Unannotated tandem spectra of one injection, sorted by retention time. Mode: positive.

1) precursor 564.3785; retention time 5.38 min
strong (>30%): 119.959 147.978 213.149 217.105 228.970 235.090 284.933 292.054 292.921 321.176 324.809 335.140 337.196 364.221 407.143 423.001 486.037 503.274 564.383
medium (5-30%): 132.106 148.005 181.991 263.143 337.101 385.065 443.979 510.785 523.992

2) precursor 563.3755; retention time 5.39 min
strong (>30%): 563.375
medium (5-30%): 176.071 204.847 228.983 229.850 250.142 255.884 268.954 269.048 292.870 309.231 324.011 337.127 341.150 341.936 343.194 344.042 361.053 367.148 393.048 399.026 425.425 446.064 447.139 447.362 450.377 511.810 561.319

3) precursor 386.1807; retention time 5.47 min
strong (>30%): 217.159 233.189 234.194
medium (5-30%): 112.994 136.179 152.947 161.100 170.791 172.030 172.941 185.134 190.002 195.035 214.093 218.158 219.175 235.196 235.864 239.118 263.895 287.152 307.102 343.205 344.211 350.200
weak (<5%): 332.228

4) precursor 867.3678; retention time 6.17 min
strong (>30%): 453.166
medium (5-30%): 120.089 279.131 296.911 319.983 437.185 448.257 453.249 454.170 455.166 456.176 556.778 639.814 798.110
weak (<5%): 321.218 393.311 397.683 439.162 449.284 452.830 518.328 606.794 632.099 641.278 778.238 815.353 830.497 837.100

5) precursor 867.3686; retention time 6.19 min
strong (>30%): 453.168
medium (5-30%): 437.205 438.197 454.169 455.165 456.168
weak (<5%): 93.070 140.064 239.007 280.341 336.929 367.205 373.198 380.103 381.220 387.315 419.517 434.269 437.265 452.687 453.264 456.204 457.016 573.392 699.365 807.099 809.671 821.302

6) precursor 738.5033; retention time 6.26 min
strong (>30%): 437.190 438.201 738.502
medium (5-30%): 155.084 159.093 250.809 310.234 314.284 348.781 365.101 397.288 441.407 442.773 453.199 490.891 537.128 542.782 589.749 600.504 601.279 601.952 612.001 623.503 641.289 658.131 662.335 686.243 718.082

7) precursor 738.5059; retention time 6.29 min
strong (>30%): 184.076 186.090 196.908 229.054 232.085 244.941 264.988 281.234 305.001 354.768 383.152 404.216 414.103 423.733 429.144 437.195 444.511 458.258 468.738 506.803 577.517 601.518 631.121 677.347 736.168 738.508
medium (5-30%): 438.205 516.231

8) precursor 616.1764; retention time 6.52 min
strong (>30%): 616.174
medium (5-30%): 124.950 135.079 138.057 198.986 235.001 255.995 266.923 307.234 337.104 338.109 343.190 355.293 370.894 437.207 478.324 485.126 498.137 499.147 509.204 510.213 520.626 527.213 557.166 558.167 601.085 614.172 614.204

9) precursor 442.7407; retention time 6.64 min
strong (>30%): 97.062 104.106 113.993 117.093 133.085 133.111 135.079 141.166 154.948 177.109 184.079 208.959 216.131 232.108 240.097 292.924 304.149 305.144 322.913 324.161 335.154 336.145 361.139 365.242 367.188 379.139 381.150 425.396

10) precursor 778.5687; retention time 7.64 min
strong (>30%): 184.074
medium (5-30%): 107.089 120.092 133.099 142.170 385.273 386.286 387.287 389.308 390.301 466.331 514.321 635.530 637.547 639.562 732.499
weak (<5%): 97.060 147.121 149.141 164.007 224.144 289.284 294.105 303.676 417.178 421.240 422.200 477.376

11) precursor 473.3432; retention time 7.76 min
strong (>30%): 473.343
medium (5-30%): 150.092 172.048 185.077 193.055 250.145 314.256 377.785
weak (<5%): 121.021 135.047 135.091 150.068 264.166 281.137 303.216 307.122 320.934 343.186 363.140 363.204 386.423 396.013 396.282 399.434 402.347 403.305 417.260 471.337

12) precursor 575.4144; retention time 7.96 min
strong (>30%): 575.410
medium (5-30%): 97.910 133.084 211.099 217.105 223.175 283.263 291.209 307.180 310.213 311.227 311.255 329.242 338.273 355.177 356.286 380.208 388.137 391.229 397.038 414.386 433.243 462.664 507.117 515.346 554.375 573.269 573.366

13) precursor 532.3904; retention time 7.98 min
strong (>30%): 108.089 143.017 175.135 264.157 329.209 532.392
medium (5-30%): 87.047 101.059 115.025 115.074 117.089 137.112 144.022 146.014 157.121 161.028 162.037 264.264 291.211 307.263 366.136 377.172 412.859 426.004 447.240 452.223 470.165 526.321

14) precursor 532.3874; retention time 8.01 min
strong (>30%): 108.088 143.019 143.044 329.213 532.389
medium (5-30%): 87.047 89.007 89.062 115.078 117.096 145.012 154.088 161.039 173.116 175.134 196.161 215.160 236.159 251.174 282.161 290.209 294.164 332.112 342.325 376.258 404.188 461.271 470.000

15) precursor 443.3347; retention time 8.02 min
strong (>30%): 443.333
medium (5-30%): 94.108 110.972 123.116 124.089 129.073 132.088 149.136 161.061 161.102 174.137 174.991 183.173 200.030 205.163 243.099 291.907 322.249 340.925 353.241 356.901 378.338 385.181 389.312 399.239
weak (<5%): 236.023 343.204 437.243

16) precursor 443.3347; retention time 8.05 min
strong (>30%): 443.336
medium (5-30%): 97.105 109.104 140.068 148.116 157.085 170.100 170.170 172.954 190.128 192.004 193.158 193.929 216.099 227.184 229.081 274.847 329.180 340.129 358.217 373.336 400.245 407.339 423.218 441.284 441.402
weak (<5%): 277.228 325.117

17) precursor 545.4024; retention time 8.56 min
strong (>30%): 545.399
medium (5-30%): 101.108 133.088 155.002 173.129 184.073 184.888 191.080 197.075 214.078 227.049 232.076 232.133 236.130 239.130 239.157 259.169 266.163 283.251 285.288 328.257 329.050 339.136 349.222 351.253 465.288 530.363 543.471

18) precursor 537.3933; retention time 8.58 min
strong (>30%): 537.393
medium (5-30%): 89.065 137.062 534.413 535.329
weak (<5%): 127.148 140.010 140.068 164.149 198.227 204.111 206.115 219.048 223.106 239.074 249.115 259.163 275.212 280.121 282.275 325.128 362.140 369.200 393.840 415.272 457.355 534.337 535.358

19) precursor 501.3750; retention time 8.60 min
strong (>30%): 501.374
medium (5-30%): 109.104 167.091 169.086 195.061 197.078 221.043 221.190 363.302 455.347 498.385
weak (<5%): 163.068 183.065 193.047 199.097 211.096 249.112 283.258 310.210 311.226 332.198 332.304 348.205 353.166 384.718 390.235 404.319 404.939

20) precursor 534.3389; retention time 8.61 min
strong (>30%): 422.212 534.338
medium (5-30%): 89.007 91.003 115.020 125.085 125.109 140.068 143.077 161.026 168.066 249.112 250.063 253.061 317.156 366.150 366.668 388.031 408.286 421.918 423.224 476.308 477.224 478.274 479.269 529.608 531.393 532.430

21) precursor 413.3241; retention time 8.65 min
strong (>30%): 413.325
medium (5-30%): 123.084 143.085 153.056 162.081 172.062 214.184 260.010 288.735 343.324 359.657
weak (<5%): 105.070 123.930 124.120 184.071 194.822 195.069 196.067 201.112 213.943 223.131 233.038 260.144 262.838 299.157 331.208 369.137 373.173

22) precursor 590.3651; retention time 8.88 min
strong (>30%): 280.152 530.342 590.364
medium (5-30%): 190.157 195.155 216.140 218.153 226.014 233.119 234.143 235.133 242.117 260.133 262.143 263.153 358.196 364.255 414.265 417.214 418.217 419.704 470.325 479.225 531.346 587.408 587.538 588.347 588.450

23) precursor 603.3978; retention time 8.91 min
strong (>30%): 603.398
medium (5-30%): 119.098 125.096 160.125 223.136 224.156 250.142 265.247 270.145 278.063 279.211 281.211 298.218 321.151 353.227 371.181 382.265 388.266 390.204 391.186 444.327 491.267 516.307 521.399 523.214 543.374 543.444 576.386

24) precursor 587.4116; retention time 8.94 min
strong (>30%): 421.254 587.411
medium (5-30%): 113.063 135.084 150.092 174.132 199.112 202.116 207.141 227.124 232.135 245.184 258.265 262.144 263.145 298.211 311.300 317.188 322.162 414.252 415.200 418.217 528.323 530.337 531.341 532.494 584.899 585.387

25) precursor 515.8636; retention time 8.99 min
strong (>30%): 89.007 89.061 110.945 128.071 143.020 144.078 148.041 151.002 161.092 169.192 178.124 188.102 193.056 200.954 219.175 241.068 267.177 275.167 329.229 359.189 371.285 385.206 405.233 417.951 421.351 456.294 513.311 514.347

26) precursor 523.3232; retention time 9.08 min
strong (>30%): 523.323
medium (5-30%): 120.083 126.054 135.116 146.069 153.053 203.144 205.129 209.102 227.064 236.125 263.224 264.122 268.120 276.104 279.138 279.304 342.303 354.169 369.754 391.256 441.354 443.372 461.414 467.257 479.276 505.274 521.304

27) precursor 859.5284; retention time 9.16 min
strong (>30%): 184.072 207.997 673.521 857.593
medium (5-30%): 86.100 103.871 146.982 155.135 181.884 284.003 305.979 432.208 599.498 602.404 651.538 652.531 674.522 675.534 677.469 740.455 797.508 798.510 799.512 856.466 856.575 857.482 857.660 859.522

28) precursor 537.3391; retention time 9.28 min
strong (>30%): 425.211 535.327 537.336
medium (5-30%): 124.085 125.023 167.073 169.966 185.086 193.046 208.132 213.077 214.088 236.132 241.200 254.140 278.147 279.155 282.278 283.278 297.141 299.305 311.370 365.219 366.292 416.157 423.192 424.196 511.325

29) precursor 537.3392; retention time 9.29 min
strong (>30%): 195.069 236.130 254.142 537.337
medium (5-30%): 60.030 139.075 165.129 167.065 191.104 198.185 211.059 213.078 214.078 237.124 282.273 285.312 286.132 296.148 373.367 384.359 408.311 421.257 425.210 452.937 477.325 497.276 506.016 535.322

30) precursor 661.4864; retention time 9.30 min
strong (>30%): 661.487
medium (5-30%): 117.100 136.063 141.169 156.093 177.109 213.132 242.288 256.301 257.106 262.096 265.192 266.109 303.168 316.155 325.182 353.160 376.281 380.216 400.233 534.437 542.365 549.255 553.098 581.422 601.465 602.411 658.539

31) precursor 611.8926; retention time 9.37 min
strong (>30%): 88.050 89.060 135.119 183.117 200.120 203.131 219.034 261.171 274.093 279.125 294.134 309.136 322.150 327.171 327.311 368.204 415.294 415.322 423.333 425.302 471.350 473.268 475.416 481.163 554.424 595.496 595.532 609.393

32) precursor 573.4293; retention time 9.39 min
strong (>30%): 573.433
medium (5-30%): 87.042 112.078 151.153 177.090 178.094 199.104 205.049 231.120 231.171 235.096 237.054 245.137 251.085 277.162 295.189 351.097 371.231 398.299 419.289 444.273 461.300 464.252 478.330 483.398 488.304 515.317 515.400

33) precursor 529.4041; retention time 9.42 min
strong (>30%): 529.407
medium (5-30%): 113.988 139.075 153.060 165.064 167.065 168.076 177.053 177.090 179.988 182.093 185.082 186.084 193.046 194.089 209.061 211.061 296.297 398.202 418.218 419.247 420.354 462.299 473.413 478.292 485.776 489.173 515.854

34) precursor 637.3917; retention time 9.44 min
strong (>30%): 211.097 637.394
medium (5-30%): 104.062 126.070 138.066 153.876 165.089 193.093 194.088 205.086 211.133 212.101 223.112 227.094 229.111 251.094 251.890 271.115 272.157 292.164 308.322 336.185 434.294 465.243 523.241 525.254 576.403 635.371

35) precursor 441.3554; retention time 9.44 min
strong (>30%): 441.357
medium (5-30%): 118.976 121.102 123.074 141.023 155.981 167.037 181.121 183.044 183.065 184.038 205.191 223.095 240.173 263.017 266.043 271.207 310.325 328.192 371.177 385.357 399.243 409.098 410.921 427.892 439.312
weak (<5%): 401.287

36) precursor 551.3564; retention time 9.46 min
strong (>30%): 185.081 551.356
medium (5-30%): 107.052 133.091 135.084 139.076 149.127 155.104 167.070 168.916 174.088 186.089 193.095 198.124 203.104 210.073 234.153 250.143 251.092 264.277 292.157 323.304 379.220 421.307 438.219 439.230 440.233 491.344

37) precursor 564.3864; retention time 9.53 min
strong (>30%): 258.132 370.263 371.267 392.244 452.268 482.383 504.367 505.372 564.384
medium (5-30%): 97.109 119.087 150.046 151.095 174.074 238.160 250.183 250.869 259.999 282.125 332.181 352.197 369.219 372.258 393.257 412.919 483.391 485.399 562.374

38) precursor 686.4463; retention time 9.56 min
strong (>30%): 133.089 336.254 686.443
medium (5-30%): 67.988 89.064 113.139 141.165 144.080 161.077 166.088 200.120 210.117 232.136 254.138 257.250 283.181 358.270 359.309 381.294 396.199 408.764 463.335 465.280 473.341 506.328 551.453 684.456 684.491

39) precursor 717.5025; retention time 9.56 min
strong (>30%): 117.092 175.135 186.124 233.176 577.518 578.516
medium (5-30%): 99.084 143.032 157.103 171.110 184.074 200.126 215.168 244.165 245.165 297.127 346.142 358.157 380.751 408.240 482.314 545.372 550.322 563.376 575.493 579.530 655.459 714.487

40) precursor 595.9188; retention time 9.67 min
strong (>30%): 85.105 89.063 102.070 103.081 133.087 133.109 144.081 155.098 166.088 167.089 177.113 185.124 188.101 210.118 232.127 254.145 320.155 327.338 341.342 377.213 400.246 429.395 587.989
medium (5-30%): 97.105 215.165 310.310 443.284 471.333

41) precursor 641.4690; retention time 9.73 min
strong (>30%): 234.149 278.140 280.154 477.318
medium (5-30%): 162.072 192.244 205.088 207.140 223.091 232.131 235.155 241.103 262.145 263.150 279.138 281.156 283.260 296.134 320.147 336.177 394.211 408.272 431.251 528.315 532.293 533.324 584.390 639.423

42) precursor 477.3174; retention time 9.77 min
strong (>30%): 153.056 365.191 477.318
medium (5-30%): 91.055 125.057 151.077 171.066 177.087 192.131 195.157 198.781 204.147 225.180 237.038 243.191 244.076 248.161 253.072 285.208 307.111 311.289 312.299 317.169 366.194 366.256 367.204 417.300 419.304

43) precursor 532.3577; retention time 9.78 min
strong (>30%): 532.357
medium (5-30%): 89.062 96.103 122.066 133.087 161.029 166.091 177.122 189.117 210.118 221.146 224.132 232.133 234.114 246.155 365.036 370.334 373.213 394.254 403.276 421.224 457.338 462.449 485.398 497.160 513.406 529.422 530.083

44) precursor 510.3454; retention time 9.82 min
strong (>30%): 510.346
medium (5-30%): 83.095 102.068 133.086 141.089 144.079 167.104 177.114 183.213 188.105 195.207 210.114 235.160 239.158 254.144 280.887 373.720 377.217 379.778 420.238 424.818 429.395 437.228 455.220 475.385 499.372 501.710 508.375

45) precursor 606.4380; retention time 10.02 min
strong (>30%): 217.123 235.134 258.151 276.161 277.165 304.154 322.165 336.182 364.177 434.291 435.293 606.436
medium (5-30%): 172.108 190.120 200.051 218.127 233.208 234.911 236.136 259.157 323.174 337.188 382.187 449.313 495.326 603.408 603.491 604.395

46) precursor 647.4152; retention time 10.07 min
strong (>30%): 645.493 647.418
medium (5-30%): 89.062 121.100 157.126 161.097 181.091 193.125 217.123 235.130 236.141 263.127 264.135 264.267 278.150 280.114 280.156 281.140 282.147 312.334 336.226 347.205 353.228 412.253 535.290 538.339 587.401 645.558

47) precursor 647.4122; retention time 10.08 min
strong (>30%): 645.490 647.417
medium (5-30%): 235.138 261.218 263.123 281.135 282.138 325.182 374.293 535.290 538.336 587.389 645.563 645.654
weak (<5%): 87.049 157.134 194.128 197.114 206.135 223.096 228.089 251.086 253.152 301.287 335.198 475.269 562.411 644.453

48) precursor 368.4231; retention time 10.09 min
strong (>30%): 324.324 368.425
medium (5-30%): 103.123 125.000 168.179 183.184 184.075 184.191 185.194 200.039 263.730 264.234 264.271 264.308 268.259 279.736 279.918 312.331 325.329 349.323 349.869 350.322 358.815 366.283

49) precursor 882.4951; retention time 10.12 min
strong (>30%): 305.977 882.492
medium (5-30%): 147.845 190.048 206.049 222.084 290.026 303.978 304.002 305.355 306.012 306.982 441.035 465.332 578.258 579.435 604.261 680.335 705.382 756.549 793.473 794.492 795.491 797.572 812.519 879.570 880.514 880.535

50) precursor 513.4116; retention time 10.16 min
strong (>30%): 513.412
weak (<5%): 123.118 133.095 221.192 232.066 262.134 279.190 283.257 298.234 302.178 303.194 344.302 347.152 355.794 362.923 376.295 410.135 449.920 468.393 469.306 470.333 479.510 487.404 493.200 502.697 510.056 511.254 511.388

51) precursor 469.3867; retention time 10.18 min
strong (>30%): 469.386
weak (<5%): 91.054 109.108 116.054 123.039 132.106 135.114 151.107 172.120 173.124 177.114 221.110 226.921 288.029 293.288 321.315 332.289 370.109 376.334 388.827 406.353 411.164 425.204 450.959 457.437 462.681 466.421 467.306

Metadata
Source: Mus musculus
Instrument: maXis
Preparation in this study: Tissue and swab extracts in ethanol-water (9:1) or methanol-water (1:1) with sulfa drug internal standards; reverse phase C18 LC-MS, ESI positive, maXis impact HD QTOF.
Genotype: germ free
Health: healthy
Sex: female
Method: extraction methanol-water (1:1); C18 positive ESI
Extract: methanol-water (1:1)
Project: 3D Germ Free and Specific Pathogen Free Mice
